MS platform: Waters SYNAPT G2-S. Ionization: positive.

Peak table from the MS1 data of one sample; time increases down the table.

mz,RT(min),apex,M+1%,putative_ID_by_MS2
280.0927,9.93,1.1e4,10,
304.1746,9.93,7.0e3,-,
474.7511,9.93,3.7e3,58,
390.1852,9.93,2.3e3,-,
296.0651,9.99,8.3e4,8,
236.9920,9.99,1.4e4,-,
221.0183,9.99,2.7e3,-,
150.1123,9.99,2.2e3,-,
279.6849,10.07,1.4e4,47,
192.1229,10.07,3.6e3,-,
434.7391,10.07,2.6e3,60,
173.1283,10.19,2.0e3,-,
236.1485,10.19,1.9e3,-,
588.1875,10.28,5.3e3,-,
610.1808,10.34,3.4e3,-,
836.2469,10.34,1.9e3,-,
522.2882,10.34,1.5e3,-,
511.2955,10.42,7.3e3,54,
290.1592,10.42,5.8e3,-,
530.2732,10.42,2.8e3,63,
423.0878,10.42,2.7e3,-,
722.5057,10.42,2.6e3,28,
145.0971,10.42,1.5e3,-,
166.1072,10.48,1.8e3,-,
276.1431,10.56,1.6e4,-,
262.1276,10.56,2.6e3,-,
176.1238,10.56,1.6e3,-,
519.3106,10.62,2.1e3,-,
611.1814,10.62,1.9e3,-,
189.1343,10.76,5.6e3,-,
612.1799,10.76,1.6e3,-,
144.1130,10.76,1.4e3,-,
258.1093,10.82,2.1e4,-,C8H21NO6P+
306.1538,10.82,1.8e4,-,
309.1280,10.82,3.8e3,-,
296.2938,10.82,2.1e3,-,
141.1382,10.82,1.8e3,-,
240.2316,10.90,1.3e4,17,
184.0730,10.90,7.1e3,-,
273.1073,10.90,7.0e3,-,
291.1177,10.90,5.8e3,-,
268.2627,10.90,5.0e3,24,
308.0904,10.90,4.3e3,-,
225.0868,10.90,3.8e3,-,
209.1534,10.90,3.8e3,-,
310.2001,10.90,3.3e3,29,
318.1281,10.90,3.3e3,-,
130.0496,10.90,2.7e3,-,
238.1183,10.90,2.6e3,-,
179.0478,10.90,2.6e3,-,
208.0599,10.90,2.6e3,-,
297.1438,10.90,2.4e3,-,
343.2945,10.90,2.4e3,-,
512.7676,10.90,2.0e3,73,
247.0470,10.90,1.9e3,-,
324.3248,10.90,1.8e3,-,
234.0969,10.90,1.7e3,-,
371.3255,10.90,1.6e3,-,
226.1797,10.96,5.3e3,-,
144.1383,10.96,3.7e3,-,
110.0712,10.96,2.7e3,-,
300.1181,10.96,2.3e3,-,
156.0768,10.96,2.0e3,-,
252.1658,10.96,1.9e3,-,
250.1282,10.96,1.9e3,-,
471.2167,10.96,1.7e3,-,
189.1596,11.04,1.0e5,10,
261.1440,11.04,5.9e4,-,
437.2586,11.04,2.9e3,67,
251.1648,11.04,1.6e3,-,
348.0692,11.10,1.1e5,11,
136.0617,11.10,4.5e4,-,
550.1245,11.10,1.8e4,-,
319.1601,11.10,1.6e3,-,
175.1439,11.16,4.4e3,-,
425.2053,11.16,2.8e3,55,
696.3463,11.16,1.8e3,-,
706.3813,11.16,1.5e3,-,
696.1489,11.25,2.2e3,-,
252.1625,11.25,1.9e3,-,
380.0939,11.31,3.4e4,14,
364.1198,11.31,8.5e3,-,
423.0887,11.31,1.6e3,-,
251.1626,11.39,1.8e3,-,
266.1222,11.39,1.4e3,-,
233.6361,11.45,2.0e3,-,
375.0966,11.45,1.5e3,-,
242.6412,11.53,3.9e4,28,
185.1280,11.53,6.2e3,21,
351.2379,11.53,3.4e3,24,
444.7511,11.53,2.1e3,-,
696.3544,11.53,2.1e3,-,
334.2105,11.53,1.9e3,-,
414.7535,11.53,1.6e3,-,
780.0412,11.53,1.4e3,-,
484.2739,11.59,8.6e4,23,
234.1284,11.59,4.4e3,-,
308.2170,11.59,4.1e3,-,
240.1701,11.59,3.3e3,-,
306.2166,11.59,2.7e3,-,
635.3400,11.59,2.6e3,42,
356.1903,11.59,2.4e3,-,
153.6122,11.59,2.0e3,-,
646.3185,11.59,2.0e3,-,
381.2498,11.59,1.7e3,-,
130.0862,11.65,7.4e4,8,
339.1069,11.65,5.7e3,-,
323.1338,11.65,4.1e3,-,
128.0706,11.65,2.9e3,-,
134.0446,11.65,2.2e3,-,
280.0332,11.65,2.0e3,-,
399.1864,11.65,1.4e3,-,
767.3920,11.65,1.4e3,-,
595.3155,11.65,1.4e3,-,
301.1514,11.74,2.8e4,12,
104.1068,11.74,7.8e3,-,
246.1804,11.74,6.1e3,-,
147.1129,11.74,3.7e3,-,
416.2173,11.74,3.0e3,-,
258.1803,11.74,2.8e3,-,
827.9089,11.74,2.5e3,-,
277.1387,11.74,2.2e3,-,
241.1541,11.74,1.9e3,-,
252.1699,11.74,1.6e3,-,
468.7722,11.74,1.5e3,-,
503.3160,11.80,8.8e3,34,
276.1909,11.80,5.7e3,-,
290.2063,11.80,3.4e3,-,
356.0824,11.80,2.4e3,-,
225.1238,11.80,2.0e3,-,
282.1540,11.80,1.8e3,-,
242.0778,11.80,1.7e3,-,
693.8788,11.80,1.5e3,93,
664.1680,11.88,2.4e4,-,
157.0970,11.88,4.5e3,-,
139.0865,11.88,4.3e3,-,
658.0158,11.88,2.9e3,131,
156.1129,11.88,2.1e3,-,
773.3836,11.94,2.6e3,-,
772.3788,11.94,2.4e3,-,
536.3105,11.94,2.3e3,-,
238.1178,11.94,2.2e3,-,
828.4247,11.94,2.1e3,-,
111.0918,11.94,2.0e3,-,
817.4223,11.94,1.8e3,-,
282.1078,11.94,1.8e3,-,
709.7832,11.94,1.7e3,-,
403.2636,11.94,1.5e3,-,
831.4227,12.02,4.9e3,39,
309.1648,12.02,3.5e3,-,
359.2637,12.02,3.4e3,-,
300.1181,12.02,2.8e3,-,
318.1284,12.02,2.4e3,-,
560.3105,12.02,1.9e3,-,
792.4003,12.02,1.6e3,72,
760.0592,12.02,1.5e3,85,
589.2866,12.08,5.0e3,41,
352.2214,12.08,2.7e3,-,
190.0969,12.08,2.2e3,-,
471.2156,12.08,1.7e3,-,
786.5954,12.08,1.5e3,-,
312.1641,12.14,3.6e3,-,
781.6856,12.14,2.3e3,-,
815.4205,12.14,2.0e3,-,
813.4240,12.14,1.7e3,-,
832.0839,12.14,1.5e3,-,
206.1513,12.23,2.3e4,27,
444.7277,12.23,4.8e3,47,
559.8073,12.23,3.7e3,-,
754.0599,12.23,2.7e3,-,
710.3579,12.23,2.5e3,-,
291.1536,12.23,1.9e3,-,
625.5500,12.23,1.8e3,-,
814.2248,12.23,1.6e3,-,
543.1294,12.29,8.7e4,19,
664.7814,12.29,5.8e4,72,
527.1553,12.29,2.0e4,-,
542.1448,12.29,1.3e4,-,
428.0340,12.29,9.5e3,-,
635.7665,12.29,6.9e3,74,
683.7582,12.29,6.1e3,90,
675.7714,12.29,5.1e3,74,
809.9740,12.29,4.1e3,-,
810.1883,12.29,2.9e3,-,
761.3955,12.29,2.6e3,-,
812.4832,12.29,2.4e3,-,
810.4425,12.29,2.4e3,-,
411.2950,12.29,2.2e3,-,
818.4126,12.29,2.1e3,-,
814.4264,12.29,2.0e3,-,
809.8744,12.29,1.8e3,-,
144.1017,12.37,6.1e3,-,
810.0475,12.37,5.6e3,-,
762.4571,12.37,5.1e3,-,
811.5492,12.37,4.0e3,51,
762.3487,12.37,3.9e3,-,
762.5779,12.37,3.5e3,-,
811.4185,12.37,3.2e3,79,
811.8020,12.37,3.2e3,-,
811.6710,12.37,3.1e3,81,
762.5109,12.37,2.6e3,-,
754.3117,12.37,2.1e3,-,
596.7900,12.37,1.9e3,81,
814.0412,12.37,1.7e3,-,
812.3625,12.37,1.6e3,-,
813.3568,12.37,1.4e3,-,
814.4860,12.37,1.4e3,-,
613.1560,12.43,2.8e5,23,
651.1120,12.43,1.1e5,-,
484.1142,12.43,4.7e4,-,
635.1376,12.43,3.7e4,-,
355.0716,12.43,2.4e4,-,
307.0823,12.43,1.8e4,-,
775.2082,12.43,1.6e4,-,
130.0497,12.43,1.4e4,-,
810.1109,12.43,8.0e3,-,
809.9225,12.43,6.0e3,51,
550.1241,12.43,5.4e3,-,
811.7323,12.43,5.2e3,65,
813.1677,12.43,5.2e3,47,
379.1026,12.43,4.1e3,-,
762.3959,12.43,3.7e3,-,
303.2018,12.43,3.6e3,-,
762.7503,12.43,3.4e3,-,
810.2315,12.43,3.4e3,-,
812.8591,12.43,3.2e3,78,
710.2137,12.43,3.2e3,-,
828.0740,12.43,3.1e3,105,
812.6048,12.43,3.0e3,-,
709.7870,12.43,3.0e3,-,
161.1286,12.43,3.0e3,-,
710.0713,12.43,2.9e3,-,
346.0872,12.43,2.9e3,-,
762.5213,12.43,2.8e3,-,
762.2836,12.43,2.5e3,-,
332.2277,12.43,2.3e3,-,
794.4223,12.43,2.1e3,-,
811.7897,12.43,2.0e3,-,
816.4119,12.43,1.9e3,-,
844.5867,12.43,1.7e3,-,
720.1046,12.43,1.7e3,-,
754.5603,12.43,1.7e3,-,
817.4091,12.43,1.6e3,-,
809.9884,12.51,6.8e3,-,
810.1741,12.51,6.1e3,-,
153.1021,12.51,5.2e3,-,
762.2194,12.51,4.9e3,-,
810.3000,12.51,4.0e3,-,
811.8596,12.51,3.9e3,-,
129.1022,12.51,3.8e3,-,
188.1389,12.51,3.5e3,-,
812.7938,12.51,3.3e3,-,
170.1282,12.51,2.5e3,-,
830.4231,12.51,2.5e3,-,
812.1135,12.51,2.4e3,-,
813.0544,12.51,2.3e3,-,
812.7503,12.51,2.2e3,-,
844.4404,12.51,2.2e3,-,
814.1098,12.51,2.1e3,-,
815.2328,12.51,1.9e3,-,
829.4207,12.51,1.6e3,-,
810.5865,12.51,1.4e3,-,
251.1132,12.57,9.6e3,18,
310.1864,12.57,8.3e3,22,
762.6356,12.57,5.5e3,-,
809.8609,12.57,3.8e3,117,
811.9804,12.57,3.5e3,-,
808.8608,12.57,2.5e3,-,
830.2831,12.57,2.5e3,-,
579.2939,12.57,1.9e3,-,
809.1095,12.57,1.6e3,-,
385.7146,12.64,6.7e3,36,
810.2442,12.64,5.3e3,-,
762.3323,12.64,2.6e3,-,
814.9234,12.64,2.0e3,-,
812.2250,12.64,2.0e3,-,
765.0458,12.64,1.4e3,-,
491.7593,12.72,4.0e3,52,
709.9262,12.72,3.1e3,-,
279.6768,12.72,1.7e3,-,
427.7309,12.78,5.5e3,55,
827.9167,12.78,4.3e3,89,
839.4469,12.78,1.4e3,-,
754.0567,12.86,2.5e3,-,
828.4056,12.86,2.4e3,-,
455.7620,12.86,2.3e3,-,
848.0460,12.86,1.9e3,-,
816.9358,12.86,1.5e3,-,
827.7481,12.92,2.6e3,166,
796.3918,12.92,1.8e3,-,
827.6227,12.92,1.6e3,-,
508.2764,12.92,1.5e3,-,
834.4005,13.00,1.8e3,-,
849.5783,13.00,1.8e3,-,
184.0730,13.07,6.3e4,-,
561.2818,13.07,4.7e3,57,
793.7951,13.07,2.7e3,-,
833.3781,13.07,1.7e3,-,
793.1892,13.13,3.8e3,-,
812.4856,13.13,2.3e3,-,
826.8813,13.13,2.2e3,-,
370.1834,13.13,2.2e3,-,
382.7277,13.13,1.7e3,-,
827.1428,13.13,1.5e3,-,
480.7744,13.21,1.3e4,-,
793.3923,13.21,4.2e3,-,
829.1392,13.21,1.9e3,-,
824.4181,13.27,2.9e3,-,
846.3746,13.27,1.9e3,-,
476.2748,13.35,2.7e3,-,
811.3623,13.35,2.3e3,-,
412.2466,13.35,2.1e3,-,
839.4220,13.35,2.1e3,-,
551.3278,13.35,1.7e3,-,
328.6942,13.41,1.8e4,38,
656.3800,13.41,5.9e3,-,
814.4128,13.41,5.4e3,-,
838.6667,13.56,2.3e3,-,
848.4203,13.62,3.5e3,-,
779.4193,13.62,2.8e3,-,
825.1491,13.62,2.4e3,-,
704.1969,13.70,1.2e4,-,
792.4097,13.70,5.2e3,-,
807.1447,13.70,4.5e3,-,
819.4104,13.70,3.9e3,-,
807.4304,13.70,3.8e3,-,
821.2443,13.70,2.4e3,-,
705.1813,13.76,6.7e4,27,
298.1863,13.76,2.2e4,-,
689.2070,13.76,2.2e4,-,
239.1133,13.76,2.1e4,-,
679.2053,13.76,7.1e3,-,
791.9047,13.76,7.0e3,144,
679.0616,13.76,6.9e3,-,
678.9184,13.76,5.5e3,-,
791.7343,13.76,4.3e3,-,
847.7007,13.76,4.1e3,-,
807.2018,13.76,4.1e3,-,
843.0958,13.76,3.6e3,-,
826.4169,13.76,3.0e3,-,
763.2280,13.85,2.1e4,-,
763.1836,13.85,2.0e4,-,
839.3527,13.85,1.9e4,-,
839.5537,13.85,1.6e4,-,
763.3608,13.85,1.4e4,-,
763.2739,13.85,1.3e4,-,
792.0712,13.85,1.0e4,75,
839.6009,13.85,9.7e3,-,
799.4228,13.85,9.0e3,-,
799.6111,13.85,8.8e3,-,
839.6485,13.85,8.7e3,-,
841.3533,13.85,7.7e3,56,
801.5784,13.85,6.0e3,-,
842.4458,13.85,5.5e3,-,
679.3473,13.85,5.2e3,-,
806.3927,13.85,4.3e3,-,
783.3760,13.85,3.8e3,-,
832.8967,13.85,3.5e3,-,
794.1877,13.85,3.5e3,-,
840.7541,13.85,3.4e3,-,
802.9414,13.85,3.1e3,-,
844.9350,13.85,3.0e3,-,
799.5713,13.91,1.5e4,-,
799.3782,13.91,1.3e4,27,
835.3001,13.91,1.1e4,-,
763.0947,13.91,1.0e4,-,
839.2995,13.91,1.0e4,-,
835.4222,13.91,7.1e3,-,
808.7521,13.91,6.5e3,-,
839.1937,13.91,6.3e3,-,
841.6500,13.91,5.4e3,-,
795.7891,13.91,4.3e3,-,
847.4047,13.91,4.0e3,-,
770.3665,13.91,3.8e3,-,
839.1439,13.91,3.4e3,-,
803.1934,13.91,3.2e3,-,
832.1447,13.91,2.5e3,-,
843.6931,13.91,2.5e3,-,
835.2006,13.99,3.6e4,15,
835.1468,13.99,3.5e4,17,
835.2542,13.99,3.5e4,23,
835.3614,13.99,3.1e4,28,
835.0966,13.99,2.1e4,-,
835.4076,13.99,2.0e4,44,
835.4663,13.99,1.8e4,78,
793.5393,13.99,1.7e4,27,
793.5922,13.99,1.6e4,-,
835.0436,13.99,1.5e4,-,
835.5165,13.99,1.3e4,79,
793.3906,13.99,1.2e4,-,
835.6213,13.99,9.9e3,-,
836.5704,13.99,9.7e3,74,
808.8922,13.99,9.6e3,40,
793.6942,13.99,9.2e3,-,
808.6945,13.99,7.7e3,-,
835.5737,13.99,7.4e3,-,
834.9950,13.99,7.2e3,71,
756.1281,13.99,6.7e3,-,
836.6705,13.99,6.3e3,79,
808.5937,13.99,6.1e3,-,
